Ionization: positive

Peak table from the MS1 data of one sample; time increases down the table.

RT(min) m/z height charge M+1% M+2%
5.34 284.059 1.7e1 - - -
5.35 801.168 4.2e1 - - -
5.36 195.137 6.1e1 - - -
5.38 113.968 4.9e1 - - -
5.39 520.195 5.7e1 - - -
5.40 837.182 2.3e1 - - -
5.40 112.019 1.8e1 - - -
5.41 158.004 3.5e1 - - -
5.45 102.020 1.8e1 - - -
5.45 130.971 5.7e1 - - -
5.45 422.071 2.7e1 - - -
5.46 186.956 3.3e1 - - -
5.46 641.160 2.0e1 - - -
5.47 491.090 7.4e1 - - -
5.48 392.235 4.8e1 - - -
5.49 744.163 6.5e1 - - -
5.49 128.958 4.6e1 - - -
5.49 141.961 3.9e1 - - -
5.49 110.020 1.8e1 - - -
5.49 112.022 1.8e1 - - -
5.50 175.147 4.7e1 - - -
5.51 130.013 2.0e1 - - -
5.51 727.123 1.4e1 - - -
5.51 331.071 5.4e1 - - -
5.52 963.212 1.7e1 - - -
5.53 671.154 5.7e1 - - -
5.53 759.157 5.2e1 1 27 -
5.53 516.132 4.5e1 - - -
5.53 609.244 2.3e1 - - -
5.53 112.020 1.9e1 - - -
5.53 492.109 1.8e1 - - -
5.54 711.146 3.9e1 - - -
5.54 680.137 2.9e1 - - -
5.54 514.125 1.5e1 - - -
5.56 715.146 6.4e1 - - -
5.56 803.178 2.1e1 - - -
5.57 271.186 4.4e1 - - -
5.58 666.184 4.6e1 - - -
5.58 613.270 3.7e1 - - -
5.58 511.156 1.6e1 - - -
5.58 328.282 1.5e1 - - -
5.60 158.006 3.7e1 - - -
5.60 141.963 3.2e1 - - -
5.62 112.022 2.3e1 - - -
5.63 111.987 2.0e1 - - -
5.65 110.025 1.5e1 - - -
5.67 429.095 2.8e1 - - -
5.67 493.115 5.0e1 - - -
5.68 186.957 3.3e1 - - -
5.69 567.133 7.1e1 1 37 -
5.69 859.129 3.2e1 - - -
5.70 141.961 3.8e1 - - -
5.71 741.155 6.8e1 - - -
5.71 128.955 4.9e1 - - -
5.72 671.150 2.6e1 - - -
5.72 757.167 1.8e1 - - -
5.72 130.018 1.7e1 - - -
5.73 112.020 2.2e1 - - -
5.73 130.008 1.8e1 - - -
5.74 110.023 2.1e1 - - -
5.74 285.165 2.1e1 - - -
5.77 111.987 2.0e1 - - -
5.78 437.153 2.3e1 - - -
5.79 1209.644 3.6e1 - - -
5.79 433.224 1.9e1 - - -
5.80 579.098 7.9e1 1 31 -
5.80 271.185 4.4e1 - - -
5.80 451.235 2.0e1 - - -
5.80 171.990 1.6e1 - - -
5.83 102.023 1.8e1 - - -
5.84 219.101 4.9e1 - - -
5.84 113.969 6.2e1 1 15 -
5.84 1293.811 2.0e1 - - -
5.85 141.964 4.7e1 - - -
5.85 186.955 3.2e1 - - -
5.85 210.021 2.6e1 - - -
5.89 237.950 3.9e1 - - -
5.89 112.024 1.9e1 - - -
5.89 139.044 5.4e1 - - -
5.92 689.172 3.3e1 - - -
5.93 689.160 5.3e1 - - -
5.95 128.956 4.7e1 - - -
5.97 745.143 3.8e1 - - -
5.97 102.020 1.6e1 - - -
5.98 741.153 4.4e1 - - -
6.00 141.964 4.3e1 - - -
6.01 159.971 1.6e1 - - -
6.02 526.305 2.1e1 - - -
6.05 158.006 3.8e1 - - -
6.05 700.152 3.2e1 - - -
6.05 271.185 2.3e1 - - -
6.05 130.011 1.8e1 - - -
6.06 112.963 1.6e1 - - -
6.07 659.155 6.2e1 - - -
6.08 761.135 1.6e1 - - -
6.13 154.993 1.6e1 - - -
6.14 690.166 4.1e1 - - -
6.16 186.958 3.4e1 - - -
6.18 128.955 5.0e1 - - -
6.18 141.964 2.9e1 - - -
6.19 111.987 1.8e1 - - -
6.19 102.020 1.7e1 - - -
6.22 659.156 2.2e1 - - -
6.22 447.199 3.2e1 - - -
6.22 442.241 2.8e1 - - -
6.22 661.232 2.7e1 - - -
6.22 855.245 2.3e1 - - -
6.23 115.081 1.8e1 - - -
6.24 110.023 2.2e1 - - -
6.26 130.011 1.5e1 - - -
6.27 316.144 3.6e1 - - -
6.27 158.004 3.9e1 - - -
6.29 689.159 4.6e1 - - -
6.29 319.215 2.9e1 - - -
6.31 431.112 5.6e1 - - -
6.32 169.977 1.4e1 - - -
6.33 399.181 6.8e1 - - -
6.33 301.241 5.3e1 - - -
6.33 197.155 3.3e1 - - -
6.33 481.291 5.3e1 - - -
6.33 130.014 1.9e1 - - -
6.34 257.225 2.5e1 - - -
6.34 475.103 2.1e1 - - -
6.40 547.264 4.8e1 1 49 -
6.41 547.252 4.7e1 - - -
6.41 102.021 1.6e1 - - -
6.42 158.006 3.6e1 - - -
6.42 112.022 2.8e1 - - -
6.43 186.962 3.4e1 - - -
6.44 195.138 8.2e1 - - -
6.44 325.086 2.1e1 - - -
6.44 177.128 3.6e1 - - -
6.44 149.137 3.1e1 - - -
6.45 141.964 4.0e1 - - -
6.45 269.132 2.6e1 - - -
6.48 169.977 1.6e1 - - -
6.49 182.984 1.6e1 - - -
6.51 110.025 1.8e1 - - -
6.52 130.012 1.6e1 - - -
6.53 141.963 3.5e1 - - -
6.55 113.969 6.3e1 - - -
6.56 186.958 4.7e1 - - -
6.58 141.966 4.1e1 - - -
6.59 130.971 7.0e1 - - -
6.59 154.991 1.7e1 - - -
6.60 1461.899 2.4e1 - - -
6.61 128.956 5.8e1 - - -
6.61 315.219 2.5e1 - - -
6.63 549.268 4.7e1 1 48 -
6.63 800.235 2.0e1 - - -
6.63 769.304 1.6e1 - - -
6.68 158.006 3.7e1 - - -
6.72 111.992 2.4e1 - - -
6.73 141.966 3.3e1 - - -
6.75 111.987 2.4e1 - - -
6.77 130.014 2.4e1 - - -
6.80 285.161 8.1e1 - - -
6.81 186.956 4.7e1 - - -
6.81 356.079 2.6e1 - - -
6.81 115.969 1.9e1 - - -
6.82 141.962 4.1e1 - - -
6.82 158.008 3.4e1 - - -
6.86 182.980 1.4e1 - - -
6.90 112.020 2.8e1 - - -
6.90 111.987 2.1e1 - - -
6.91 102.021 2.0e1 - - -
6.93 110.023 2.5e1 - - -
6.93 410.191 2.2e1 - - -
6.94 111.023 7.3e1 - - -
6.94 415.133 3.4e1 - - -
6.95 112.021 3.1e1 - - -
6.95 130.016 1.6e1 - - -
6.97 186.953 4.4e1 - - -
6.97 115.972 1.9e1 - - -
7.00 599.270 5.3e1 - - -
7.00 557.130 3.5e1 - - -
7.01 141.966 4.1e1 - - -
7.02 102.020 1.6e1 - - -
7.02 143.962 1.4e1 - - -
7.03 154.996 2.1e1 - - -
7.03 139.991 1.5e1 - - -
7.04 145.929 1.5e1 - - -
7.05 158.005 4.1e1 - - -
7.06 330.056 3.3e1 - - -
7.06 130.011 2.1e1 - - -
7.08 141.962 4.1e1 - - -
7.08 714.016 3.4e1 1 56 -
7.09 128.956 5.2e1 - - -
7.14 107.089 2.6e1 - - -
7.14 908.234 2.4e1 - - -
7.15 374.276 8.0e1 - - -
7.15 133.105 4.6e1 - - -
7.15 717.330 4.4e1 - - -
7.15 559.240 2.6e1 - - -
7.15 657.423 1.7e1 - - -
7.15 676.177 1.7e1 - - -
7.15 121.106 1.7e1 - - -
7.15 125.102 1.6e1 - - -
7.15 585.372 7.3e1 - - -
7.15 346.247 7.1e1 - - -
